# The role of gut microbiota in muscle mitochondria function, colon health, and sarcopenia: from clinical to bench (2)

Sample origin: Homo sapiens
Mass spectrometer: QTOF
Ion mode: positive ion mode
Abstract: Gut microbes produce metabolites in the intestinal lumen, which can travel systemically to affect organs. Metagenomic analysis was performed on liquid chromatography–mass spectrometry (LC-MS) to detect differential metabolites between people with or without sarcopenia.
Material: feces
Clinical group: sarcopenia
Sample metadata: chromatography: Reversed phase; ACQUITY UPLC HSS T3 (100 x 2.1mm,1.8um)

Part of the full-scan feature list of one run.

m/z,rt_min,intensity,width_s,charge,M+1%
803.542,8.34,7.9e2,2,-,-
355.263,8.34,6.9e2,3,-,-
475.302,8.34,3.9e2,10,-,-
547.359,8.35,1.1e3,8,1,34
519.328,8.35,6.7e2,8,-,-
850.607,8.35,6.6e2,2,1,74
545.343,8.35,5.0e2,10,-,-
830.641,8.35,4.5e2,2,-,-
476.305,8.36,1.2e3,3,-,-
477.315,8.36,9.8e2,4,-,-
898.679,8.36,9.4e2,2,-,-
897.674,8.36,9.2e2,2,-,-
828.626,8.36,6.0e2,2,1,83
521.343,8.36,4.6e2,8,-,-
549.375,8.36,3.8e2,3,-,-
503.333,8.36,3.0e2,4,-,-
479.335,8.36,2.8e2,4,-,-
289.191,8.36,7.9e2,3,-,-
391.247,8.36,7.8e2,8,-,-
447.214,8.36,5.2e2,2,-,-
520.338,8.36,5.1e2,3,-,-
313.216,8.36,4.7e2,3,-,-
293.210,8.37,4.4e2,22,-,-
219.138,8.37,4.3e2,5,-,-
430.315,8.37,3.3e2,4,-,-
526.430,8.37,2.8e2,3,-,-
346.258,8.37,2.6e2,4,-,-
411.274,8.38,5.5e2,4,-,-
311.222,8.38,3.8e2,17,-,-
449.229,8.38,3.5e2,5,-,-
251.200,8.38,3.4e2,8,-,-
559.455,8.39,3.8e2,2,-,-
314.269,8.40,9.3e2,23,-,-
315.231,8.40,5.6e2,5,-,-
595.347,8.40,4.1e2,9,-,-
309.205,8.40,3.5e2,3,-,-
332.280,8.41,3.1e2,17,-,-
395.279,8.41,6.0e2,8,-,-
511.318,8.41,5.1e2,2,-,-
275.237,8.41,5.0e2,4,-,-
367.368,8.42,1.6e3,6,1,28
393.261,8.42,1.2e3,5,-,-
451.266,8.42,9.4e2,3,-,-
395.362,8.42,4.3e2,2,-,-
320.228,8.42,2.8e2,9,-,-
140.002,8.43,1.6e3,43,-,-
555.365,8.43,5.4e2,2,-,-
298.246,8.43,3.3e2,5,-,-
328.247,8.43,2.7e2,2,-,-
441.335,8.44,4.0e2,40,-,-
517.347,8.44,4.0e2,15,-,-
229.141,8.44,2.5e2,6,-,-
385.343,8.45,6.1e2,4,-,-
142.976,8.45,5.1e2,50,-,-
313.216,8.45,4.2e2,3,-,-
240.987,8.45,3.3e2,2,-,-
419.276,8.45,2.7e2,2,-,-
297.242,8.46,1.5e3,26,-,-
262.981,8.46,6.1e2,23,-,-
291.194,8.46,3.4e2,17,-,-
351.214,8.46,3.5e2,18,-,-
299.238,8.46,3.3e2,2,-,-
515.333,8.47,7.4e2,19,-,-
281.247,8.47,7.2e2,26,-,-
397.292,8.47,6.5e2,3,-,-
381.136,8.47,4.8e2,2,-,-
158.997,8.47,3.2e2,7,-,-
124.024,8.48,8.8e2,41,-,-
424.282,8.48,7.5e2,3,-,-
321.240,8.48,4.9e2,40,-,-
459.345,8.48,4.7e2,19,-,-
476.275,8.48,3.7e2,2,-,-
379.282,8.48,3.2e2,5,-,-
309.242,8.49,1.2e3,3,-,-
454.293,8.49,9.6e2,4,-,-
356.352,8.49,9.5e2,5,-,-
295.227,8.49,4.8e2,19,-,-
349.236,8.49,4.7e2,4,-,-
333.203,8.49,4.7e2,40,-,-
338.967,8.49,3.8e2,15,-,-
409.256,8.49,3.2e2,6,-,-
256.964,8.50,8.8e2,18,-,-
392.254,8.50,7.9e2,3,-,-
298.246,8.50,3.8e2,6,-,-
595.347,8.50,3.0e2,6,-,-
95.085,8.50,2.9e2,6,-,-
89.059,8.50,2.2e2,3,-,-
319.224,8.51,1.3e3,41,-,-
180.978,8.51,1.3e3,18,-,-
139.112,8.51,4.9e2,7,-,-
335.218,8.51,3.6e2,12,-,-
415.211,8.51,7.6e2,3,-,-
195.137,8.51,6.5e2,8,-,-
437.194,8.51,6.3e2,3,-,-
457.331,8.52,4.5e2,22,-,-
439.304,8.54,6.2e2,3,-,-
419.276,8.54,3.8e2,3,-,-
81.070,8.54,3.5e2,18,-,-
157.018,8.55,5.8e2,44,-,-
515.233,8.56,1.0e3,3,-,-
421.292,8.56,7.8e2,4,-,-
303.268,8.56,6.1e2,3,-,-
525.402,8.56,5.8e2,3,-,-
537.214,8.57,1.2e3,3,-,-
503.420,8.57,1.0e3,3,-,-
411.274,8.58,1.5e3,3,-,-
219.138,8.59,1.5e3,3,-,-
449.230,8.59,1.3e3,3,1,25
469.328,8.59,3.7e2,2,-,-
456.331,8.59,3.3e2,2,-,-
570.456,8.59,2.5e2,3,-,-
233.154,8.60,1.4e3,4,-,-
436.274,8.60,4.0e2,5,-,-
157.974,8.61,5.2e2,73,-,-
475.341,8.61,5.9e2,20,-,-
101.950,8.62,9.7e2,42,-,-
80.948,8.63,4.0e2,14,-,-
158.964,8.63,3.5e2,10,-,-
245.151,8.64,9.3e2,3,-,-
445.331,8.64,3.6e2,2,-,-
374.269,8.64,3.1e2,2,-,-
379.281,8.66,6.8e2,5,-,-
298.246,8.66,3.0e2,6,-,-
219.138,8.66,1.2e3,3,-,-
469.327,8.66,3.3e2,2,-,-
315.232,8.67,1.4e3,4,1,29
595.348,8.67,4.2e2,6,-,-
498.255,8.68,4.2e2,2,-,-
492.244,8.69,3.9e2,2,-,-
460.327,8.70,4.6e2,6,-,-
465.282,8.71,6.6e2,7,-,-
281.227,8.71,5.9e2,3,-,-
341.248,8.71,5.6e2,2,-,-
243.211,8.71,5.6e2,3,-,-
332.280,8.71,3.2e2,3,-,-
482.405,8.71,2.6e2,8,-,-
217.195,8.71,1.3e3,3,-,-
499.239,8.71,1.1e3,3,-,-
337.235,8.74,7.7e2,35,-,-
335.219,8.75,4.1e2,20,-,-
517.347,8.75,3.5e2,14,-,-
81.070,8.76,5.5e2,30,-,-
249.221,8.76,1.1e3,3,-,-
425.221,8.76,9.8e2,3,-,-
267.231,8.76,8.1e2,3,-,-
135.117,8.76,3.8e2,2,-,-
496.339,8.77,8.2e2,3,-,-
411.360,8.77,6.0e2,7,-,-
507.223,8.77,4.1e2,2,-,-
465.281,8.79,4.1e2,2,-,-
291.231,8.79,3.3e2,3,-,-
317.246,8.81,3.3e2,6,-,-
426.284,8.81,7.0e2,3,-,-
303.268,8.82,1.7e3,3,-,-
163.133,8.82,5.4e2,82,-,-
331.226,8.82,4.1e2,2,-,-
430.307,8.82,3.2e2,3,-,-
444.355,8.82,3.1e2,10,-,-
334.245,8.83,3.6e2,5,-,-
411.273,8.84,7.4e2,5,-,-
177.127,8.85,4.5e2,2,-,-
130.159,8.86,4.9e2,199,-,-
209.153,8.86,3.1e2,2,-,-
385.226,8.86,1.5e3,3,-,-
269.247,8.86,8.9e2,3,-,-
388.200,8.86,3.3e2,2,-,-
595.348,8.86,3.0e2,3,-,-
427.390,8.87,1.2e3,3,-,-
449.370,8.87,8.9e2,3,-,-
503.334,8.87,3.7e2,15,-,-
186.119,8.87,2.8e2,4,-,-
501.354,8.88,1.1e3,14,1,24
425.341,8.88,7.8e2,19,-,-
320.228,8.88,3.0e2,16,-,-
332.279,8.88,2.9e2,6,-,-
369.262,8.89,4.8e2,2,-,-
409.256,8.89,3.5e2,4,-,-
165.090,8.89,2.6e2,4,-,-
343.224,8.90,6.5e2,3,-,-
303.232,8.91,1.1e3,4,-,-
395.277,8.91,7.7e2,4,-,-
477.319,8.91,3.3e2,4,-,-
526.430,8.91,2.7e2,3,-,-
377.267,8.92,1.7e3,8,1,26
515.334,8.93,5.4e2,4,-,-
457.331,8.93,3.7e2,4,-,-
107.967,8.95,6.6e2,79,-,-
375.252,8.95,9.7e2,4,-,-
431.220,8.95,6.2e2,3,-,-
99.081,8.96,1.0e3,4,-,-
455.350,8.96,9.2e2,3,1,49
167.106,8.96,4.7e2,4,-,-
247.206,8.97,4.6e2,3,-,-
502.289,8.97,4.0e2,2,-,-
393.262,8.98,9.9e2,16,-,-
480.308,8.99,9.1e2,4,1,28
345.240,9.00,1.0e3,4,-,-
499.376,9.00,3.8e2,4,-,-
447.270,9.00,3.1e2,3,-,-
482.405,9.00,2.9e2,10,-,-
389.266,9.00,1.2e3,6,1,27
305.248,9.00,5.1e2,2,-,-
437.341,9.01,1.6e3,3,1,34
511.318,9.01,5.4e2,2,-,-
407.276,9.01,4.2e2,3,-,-
460.278,9.02,5.7e2,3,-,-
349.273,9.02,3.7e2,5,-,-
438.298,9.03,1.2e3,4,-,-
263.237,9.05,8.2e2,4,-,-
95.086,9.05,5.7e2,9,-,-
197.117,9.05,3.6e2,2,-,-
570.915,9.05,2.5e2,4,-,-
319.263,9.05,1.6e3,5,1,30
343.263,9.05,1.0e3,4,-,-
526.431,9.05,3.2e2,5,-,-
245.226,9.06,6.1e2,3,-,-
293.210,9.06,4.7e2,28,-,-
396.310,9.06,4.5e2,2,-,-
427.356,9.07,1.1e3,4,1,33
414.321,9.07,5.8e2,4,-,-
452.321,9.07,4.7e2,15,-,-
597.375,9.07,4.7e2,2,-,-
618.427,9.08,1.1e3,3,1,45
409.346,9.08,3.9e2,6,-,-
457.278,9.10,3.5e2,13,-,-
228.129,9.11,6.2e2,78,-,-
431.220,9.11,4.5e2,2,-,-
375.252,9.12,9.3e2,4,-,-
393.263,9.12,8.4e2,9,-,-
425.373,9.13,6.5e2,2,-,-
205.143,9.14,8.1e2,82,-,-
333.242,9.14,7.3e2,4,-,-
482.405,9.14,2.9e2,12,-,-
295.227,9.15,6.0e2,18,-,-
499.374,9.15,4.0e2,4,-,-
277.215,9.15,2.8e2,3,-,-
430.315,9.15,4.1e2,11,-,-
302.257,9.15,3.3e2,2,-,-
338.233,9.17,9.2e2,3,-,-
373.273,9.17,6.0e2,3,-,-
321.206,9.17,4.2e2,3,-,-
89.060,9.17,3.1e2,9,-,-
361.274,9.18,4.9e2,3,-,-
459.346,9.18,3.2e2,2,-,-
570.456,9.18,3.1e2,7,-,-
186.119,9.18,3.1e2,9,-,-
279.232,9.19,1.1e3,72,-,-
397.294,9.19,4.4e2,10,-,-
229.141,9.19,3.6e2,29,-,-
80.948,9.21,3.8e2,10,-,-
104.993,9.22,9.5e2,51,-,-
425.340,9.23,5.6e2,15,-,-
443.351,9.24,1.3e3,8,-,-
383.279,9.24,1.0e3,4,-,-
358.368,9.24,6.5e2,7,-,-
461.361,9.24,3.7e2,9,-,-
321.240,9.24,3.4e2,14,-,-
367.282,9.25,3.1e2,2,-,-
423.271,9.25,7.5e2,3,-,-
457.284,9.25,2.6e2,3,-,-
477.318,9.26,7.5e2,4,-,-
501.318,9.26,5.5e2,7,-,-
335.219,9.26,4.3e2,15,-,-
573.375,9.26,3.5e2,2,-,-
333.203,9.26,3.3e2,22,-,-
475.302,9.26,2.8e2,3,-,-
405.261,9.26,2.5e2,3,-,-
455.313,9.27,1.5e3,3,1,27
503.333,9.27,1.2e3,4,1,31
529.349,9.27,6.5e2,3,-,-
505.349,9.27,5.7e2,4,-,-
359.294,9.27,5.6e2,3,-,-
547.359,9.27,4.3e2,3,-,-
595.348,9.27,4.0e2,13,-,-
477.282,9.27,3.9e2,11,-,-
444.353,9.27,3.8e2,6,-,-
549.376,9.27,3.8e2,2,-,-
517.349,9.27,3.8e2,3,-,-
463.341,9.27,3.0e2,3,-,-
575.391,9.28,7.6e2,3,-,-
531.364,9.28,6.5e2,4,-,-
377.268,9.30,1.3e3,4,-,-
464.313,9.30,6.3e2,4,-,-
440.336,9.30,3.2e2,3,-,-
469.329,9.30,2.9e2,2,-,-
570.915,9.30,2.4e2,3,-,-
433.235,9.31,1.3e3,5,1,25
433.330,9.31,3.2e2,4,-,-
453.330,9.33,4.3e2,3,-,-
262.981,9.33,2.9e2,4,-,-
532.336,9.35,7.7e2,5,-,-
444.332,9.35,6.6e2,6,-,-
449.287,9.35,7.7e2,8,-,-
293.211,9.35,3.0e2,4,-,-
186.119,9.36,3.7e2,16,-,-
427.282,9.37,3.8e2,3,-,-
445.331,9.38,5.1e2,30,-,-
158.964,9.38,3.8e2,32,-,-
497.323,9.39,4.3e2,3,-,-
330.301,9.39,3.8e2,5,-,-
618.427,9.40,8.4e2,3,-,-
303.268,9.40,3.0e2,3,-,-
335.218,9.40,3.0e2,4,-,-
459.345,9.40,2.8e2,4,-,-
529.348,9.40,2.7e2,3,-,-
295.262,9.40,5.4e2,3,-,-
313.274,9.40,4.4e2,2,-,-
411.242,9.40,4.0e2,2,-,-
477.318,9.40,2.8e2,2,-,-
453.330,9.43,4.6e2,3,-,-
412.307,9.43,4.1e2,3,-,-
440.336,9.43,3.2e2,3,-,-
193.122,9.43,2.6e2,2,-,-
377.267,9.44,1.7e3,4,1,19
433.235,9.44,1.1e3,4,-,-
452.320,9.44,3.4e2,9,-,-
482.405,9.44,2.9e2,9,-,-
415.246,9.44,2.9e2,6,-,-
104.993,9.45,9.9e2,24,-,-
391.225,9.45,6.8e2,3,-,-
379.281,9.45,2.7e2,5,-,-
526.430,9.46,3.3e2,18,-,-
223.169,9.47,8.3e2,5,-,-
207.158,9.47,3.4e2,5,-,-
570.457,9.48,2.7e2,8,-,-
425.341,9.49,2.9e2,4,-,-
461.362,9.49,2.9e2,9,-,-
529.889,9.49,5.2e2,82,-,-
207.158,9.52,3.4e2,11,-,-
295.226,9.52,2.8e2,6,-,-
89.059,9.52,2.7e2,7,-,-
281.247,9.54,3.4e2,4,-,-
497.360,9.54,3.7e2,3,-,-
293.211,9.54,2.5e2,4,-,-
330.300,9.56,5.8e2,3,-,-
411.362,9.56,5.6e2,9,-,-
279.159,9.56,5.5e2,5,-,-
80.948,9.56,4.2e2,25,-,-
487.373,9.56,3.2e2,7,-,-
301.141,9.57,9.8e2,5,-,-
303.196,9.57,4.8e2,3,-,-
303.268,9.57,2.7e2,2,-,-
421.292,9.58,1.4e3,9,1,36
436.305,9.58,1.1e3,4,-,-
386.290,9.58,1.0e3,4,-,-
149.023,9.58,8.1e2,5,-,-
412.305,9.58,3.4e2,6,-,-
459.346,9.58,3.0e2,5,-,-
285.185,9.59,4.7e2,3,-,-
199.148,9.59,4.1e2,2,-,-
309.242,9.59,6.0e2,7,-,-
463.303,9.59,3.6e2,5,-,-
229.141,9.60,3.7e2,17,-,-
452.320,9.60,2.7e2,5,-,-
311.258,9.61,1.0e3,3,-,-
457.288,9.61,3.3e2,5,-,-
423.308,9.61,2.9e2,4,-,-
499.375,9.62,8.5e2,4,-,-
351.252,9.63,1.1e3,4,-,-
369.264,9.63,6.2e2,4,-,-
363.215,9.63,4.0e2,3,-,-
309.206,9.64,4.6e2,5,-,-
333.203,9.64,2.7e2,3,-,-
381.300,9.65,6.9e2,4,-,-
422.295,9.65,3.8e2,2,-,-
281.247,9.65,3.0e2,3,-,-
526.430,9.67,3.3e2,9,-,-
89.060,9.68,2.8e2,4,-,-
353.267,9.69,3.8e2,4,-,-
461.361,9.69,3.2e2,3,-,-
393.260,9.69,5.0e2,6,-,-
618.426,9.69,3.5e2,3,-,-
455.313,9.69,3.5e2,4,-,-
81.070,9.69,3.5e2,22,-,-
463.341,9.70,3.9e2,13,-,-
459.345,9.70,3.7e2,4,-,-
295.227,9.70,3.7e2,4,-,-
437.287,9.71,6.0e2,8,-,-
437.336,9.71,5.0e2,2,-,-
577.405,9.71,4.3e2,6,-,-
425.341,9.71,3.5e2,2,-,-
418.263,9.71,2.7e2,3,-,-
501.318,9.72,6.4e2,7,-,-
517.349,9.72,5.7e2,17,-,-
603.421,9.72,3.5e2,4,-,-
471.307,9.72,2.9e2,6,-,-
477.319,9.72,2.7e2,5,-,-
575.391,9.73,8.5e2,6,-,-
523.336,9.73,8.3e2,2,-,-
487.375,9.73,8.1e2,3,-,-
547.354,9.73,4.6e2,3,-,-
511.234,9.73,4.3e2,3,-,-
647.447,9.73,3.7e2,5,-,-
599.462,9.73,3.3e2,4,-,-
483.345,9.74,6.8e2,4,-,-
547.358,9.74,4.6e2,5,-,-
415.261,9.74,1.4e3,3,-,-
897.489,9.74,1.1e3,3,1,58
562.382,9.74,1.0e3,3,-,-
775.582,9.74,8.2e2,2,1,63
